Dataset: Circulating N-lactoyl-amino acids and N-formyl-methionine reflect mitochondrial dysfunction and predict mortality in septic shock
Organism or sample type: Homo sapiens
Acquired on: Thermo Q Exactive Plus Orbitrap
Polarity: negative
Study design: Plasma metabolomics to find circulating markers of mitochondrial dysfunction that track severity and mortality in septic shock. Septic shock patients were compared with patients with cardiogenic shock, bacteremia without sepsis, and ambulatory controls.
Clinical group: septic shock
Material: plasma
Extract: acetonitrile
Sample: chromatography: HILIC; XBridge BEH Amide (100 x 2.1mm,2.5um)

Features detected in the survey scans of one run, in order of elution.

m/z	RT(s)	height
331.088	179	1.8e5
319.068	179	1.7e5
347.024	179	1.1e5
247.014	179	1.1e5
499.057	179	8.7e4
537.184	179	7.7e4
391.126	179	6.7e4
75.767	179	6.2e4
283.006	179	5.4e4
291.071	179	5.2e4
601.130	179	5.1e4
744.212	179	4.3e4
140.035	179	4.3e4
187.098	179	4.1e4
139.051	179	3.7e4
438.050	179	3.6e4
216.014	179	3.5e4
85.005	181	8.6e5
333.084	181	5.3e5
284.089	181	4.4e5
92.035	181	3.0e5
151.038	181	2.1e5
267.074	181	1.5e5
71.014	181	1.4e5
132.075	181	1.1e5
313.079	181	1.1e5
368.067	181	9.8e4
383.000	181	7.8e4
600.340	181	7.1e4
573.196	181	5.5e4
340.069	181	5.0e4
280.008	181	4.7e4
557.150	181	4.0e4
152.065	181	4.0e4
156.005	181	3.9e4
97.041	182	2.3e5
151.007	182	1.5e5
535.168	182	1.4e5
151.000	182	1.3e5
341.110	182	1.2e5
355.066	182	9.5e4
338.074	182	8.3e4
152.043	182	8.2e4
150.966	182	7.9e4
310.037	182	7.5e4
151.055	182	7.5e4
199.059	182	4.3e4
262.621	182	3.6e4
234.976	182	3.5e4
173.008	183	7.4e5
151.046	183	1.6e5
150.018	183	8.9e4
565.152	183	8.1e4
559.145	183	7.9e4
188.982	183	5.4e4
143.021	183	4.1e4
152.046	183	3.8e4
161.046	184	3.6e5
177.040	184	2.9e5
343.053	184	2.1e5
216.033	184	1.8e5
159.102	184	1.5e5
407.168	184	1.2e5
334.087	184	8.3e4
255.011	184	6.9e4
235.008	184	6.7e4
120.057	184	5.2e4
329.056	185	2.6e5
124.002	185	2.1e5
309.047	185	1.0e5
200.033	185	7.0e4
260.054	185	3.7e4
141.092	187	6.3e5
208.985	187	4.5e5
210.982	187	1.5e5
99.007	187	9.7e4
344.208	187	7.1e4
217.035	187	5.9e4
135.012	187	4.8e4
245.130	187	4.5e4
227.087	187	3.5e4
427.114	188	6.8e5
91.030	188	2.9e5
186.056	188	2.7e5
429.111	188	2.0e5
236.010	188	1.5e5
150.964	188	1.4e5
195.087	188	1.3e5
443.089	188	6.2e4
613.225	189	1.9e5
239.009	189	1.8e5
135.066	189	1.4e5
395.096	189	1.3e5
119.947	189	1.0e5
213.017	190	7.5e5
195.811	190	2.7e5
215.014	190	2.5e5
142.066	190	1.2e5
317.066	190	8.5e4
300.040	190	7.7e4
281.106	190	6.3e4
228.966	190	4.3e4
240.197	190	4.0e4
290.919	191	4.4e5
167.035	191	3.8e5
197.808	191	3.0e5
252.946	191	2.7e5
202.072	191	1.6e5
192.990	191	1.3e5
378.122	191	1.2e5
320.163	191	8.8e4
356.140	191	8.4e4
304.896	191	8.4e4
266.923	191	7.3e4
158.021	191	5.6e4
85.005	193	9.4e5
111.020	193	4.8e5
113.049	193	4.8e5
92.026	193	2.4e5
273.075	193	2.3e5
306.056	193	2.3e5
136.028	193	1.8e5
199.805	193	1.7e5
280.036	193	1.6e5
226.816	193	1.6e5
110.025	193	1.3e5
281.114	193	1.3e5
112.092	193	1.2e5
224.819	193	1.1e5
302.899	193	1.1e5
167.837	193	9.7e4
177.971	193	9.4e4
255.822	193	8.8e4
275.072	193	8.4e4
178.131	193	8.3e4
513.234	193	6.9e4
226.996	193	6.5e4
333.997	193	6.1e4
201.113	193	4.6e4
150.887	194	1.0e6
197.068	194	4.7e5
144.045	194	2.8e5
294.993	194	2.3e5
272.795	194	2.0e5
291.112	194	2.0e5
181.041	194	1.5e5
197.032	194	1.3e5
169.834	194	1.3e5
398.104	194	1.3e5
168.858	194	1.1e5
344.731	194	1.1e5
147.030	194	1.1e5
454.180	194	9.4e4
358.027	194	8.6e4
134.047	194	7.9e4
288.769	194	7.2e4
178.064	194	5.4e4
108.902	195	6.0e5
85.030	195	2.9e5
71.014	195	2.8e5
149.045	195	1.9e5
159.030	195	1.7e5
137.892	195	1.3e5
291.075	195	1.2e5
110.036	195	1.1e5
148.040	195	1.1e5
484.284	195	9.1e4
214.837	195	8.9e4
112.896	195	8.9e4
402.689	195	8.7e4
200.129	195	7.7e4
310.105	195	7.4e4
327.067	195	7.1e4
77.040	195	6.8e4
271.192	195	6.7e4
257.043	195	6.6e4
346.728	195	6.6e4
195.051	195	5.7e4
300.749	195	5.6e4
281.176	195	5.3e4
294.179	195	5.1e4
279.160	195	4.9e4
136.892	196	9.4e5
268.801	196	8.2e5
217.027	196	7.6e5
113.049	196	6.3e5
98.025	196	6.0e5
210.842	196	5.8e5
98.967	196	5.7e5
221.030	196	5.5e5
208.845	196	4.2e5
389.138	196	4.0e5
154.881	196	3.8e5
284.775	196	3.6e5
170.997	196	3.4e5
212.839	196	3.0e5
326.760	196	2.7e5
186.041	196	2.7e5
286.772	196	2.4e5
257.151	196	2.3e5
142.014	196	2.2e5
282.778	196	1.9e5
179.048	196	1.8e5
132.900	196	1.8e5
342.734	196	1.7e5
211.061	196	1.5e5
182.028	196	1.4e5
386.716	196	1.2e5
330.754	196	1.1e5
248.096	196	9.5e4
292.071	196	9.4e4
245.025	196	8.9e4
145.014	196	8.6e4
262.060	196	8.4e4
444.674	196	8.2e4
390.006	196	7.9e4
442.677	196	7.5e4
135.971	196	7.5e4
342.078	196	7.5e4
388.712	196	7.4e4
132.020	196	6.7e4
439.164	196	6.1e4
671.063	196	6.1e4
476.183	196	6.0e4
361.151	196	5.8e4
373.102	196	4.7e4
125.900	196	4.6e4
140.986	196	4.1e4
192.088	196	3.9e4
263.064	197	9.4e5
419.112	197	9.1e5
193.062	197	7.3e5
160.842	197	7.2e5
162.839	197	6.7e5
270.798	197	6.2e5
266.804	197	5.9e5
453.177	197	3.5e5
110.899	197	3.4e5
265.061	197	3.2e5
311.071	197	3.2e5
261.087	197	3.2e5
135.895	197	3.0e5
448.307	197	3.0e5
328.757	197	2.7e5
333.136	197	2.1e5
219.037	197	2.0e5
257.078	197	1.9e5
167.002	197	1.8e5
386.065	197	1.7e5
371.105	197	1.6e5
245.139	197	1.6e5
243.028	197	1.5e5
284.065	197	1.5e5
275.036	197	1.5e5
334.118	197	1.4e5
324.763	197	1.4e5
388.009	197	1.3e5
161.009	197	1.3e5
300.067	197	1.2e5
166.861	197	1.2e5
440.139	197	1.2e5
531.273	197	1.1e5
301.052	197	1.1e5
384.718	197	9.9e4
313.057	197	9.9e4
228.813	197	9.7e4
222.077	197	9.3e4
119.050	197	8.9e4
279.099	197	8.7e4
194.046	197	8.5e4
273.057	197	8.5e4
140.047	197	8.2e4
400.692	197	8.1e4
340.736	197	8.0e4
186.077	197	7.8e4
293.109	197	7.6e4
162.023	197	7.4e4
231.028	197	7.1e4
460.648	197	6.8e4
122.036	197	6.4e4
277.033	197	6.1e4
257.176	197	5.9e4
236.106	197	5.7e4
200.104	197	5.3e4
171.832	197	5.1e4
275.981	197	5.0e4
302.065	197	4.6e4
243.046	197	4.6e4
442.142	197	4.3e4
311.912	197	4.0e4
158.847	197	3.8e4
117.019	198	7.5e5
197.046	198	5.9e5
495.297	198	5.0e5
135.045	198	5.0e5
188.093	198	4.0e5
147.066	198	3.9e5
465.249	198	2.4e5
149.025	198	2.4e5
193.035	198	2.4e5
158.939	198	2.1e5
195.103	198	2.0e5
175.001	198	1.6e5
112.012	198	1.6e5
245.061	198	1.5e5
277.090	198	1.4e5
329.153	198	1.4e5
176.961	198	1.4e5
267.135	198	1.3e5
182.032	198	1.2e5
271.041	198	1.2e5
172.098	198	1.2e5
258.992	198	1.1e5
167.021	198	9.6e4
123.902	198	8.6e4
457.208	198	7.8e4
313.120	198	7.6e4
168.832	198	7.4e4
225.065	198	7.0e4
155.046	198	6.8e4
95.953	198	6.4e4
200.986	198	6.4e4
173.057	198	5.9e4
173.968	198	5.9e4
241.031	198	5.8e4
250.982	198	5.7e4
499.057	198	5.6e4
469.172	198	5.5e4
159.845	198	5.2e4
458.651	198	4.6e4
162.842	200	4.9e5
163.040	200	4.6e5
200.035	200	4.4e5
220.971	200	4.2e5
164.840	200	4.1e5
315.042	200	3.0e5
174.964	200	2.5e5
175.025	200	2.2e5
276.978	200	2.1e5
293.176	200	2.1e5
753.819	200	1.9e5
202.032	200	1.8e5
222.968	200	1.7e5
166.835	200	1.7e5
343.995	200	1.3e5
132.868	200	1.3e5
134.037	200	1.2e5
653.185	200	1.1e5
166.984	200	1.1e5
277.096	200	1.0e5
184.005	200	8.5e4
132.954	200	7.9e4
221.053	200	6.1e4
249.088	200	5.6e4
161.842	200	5.3e4
755.816	200	5.1e4
202.960	200	4.5e4
208.935	201	7.0e5
252.942	201	5.2e5
210.932	201	2.7e5
312.909	201	2.1e5
254.939	201	1.8e5
234.931	201	1.3e5
251.945	201	1.0e5
253.942	201	1.0e5
173.039	201	9.5e4
287.087	201	8.8e4
278.975	201	8.7e4
825.840	202	9.8e5
330.919	202	4.8e5
346.092	202	3.2e5
509.276	202	2.4e5
310.116	202	2.2e5
329.923	202	1.3e5
367.055	202	1.2e5
348.088	202	1.1e5
209.934	202	7.9e4
236.928	202	4.7e4
369.052	202	3.9e4
276.932	203	1.0e5
282.052	203	9.3e4
245.078	204	6.8e5
258.921	204	2.5e5
276.055	204	1.5e5
385.028	204	9.0e4
172.958	204	8.3e4
253.019	204	8.0e4
259.921	204	5.1e4
286.912	204	4.4e4
185.022	205	3.8e5
187.019	205	1.3e5
162.042	205	9.9e4
305.099	205	8.6e4
257.925	205	6.0e4
232.925	205	5.3e4
114.031	207	2.0e5
97.005	207	1.3e5
195.011	207	5.0e4
137.036	208	2.0e5
193.013	208	1.5e5
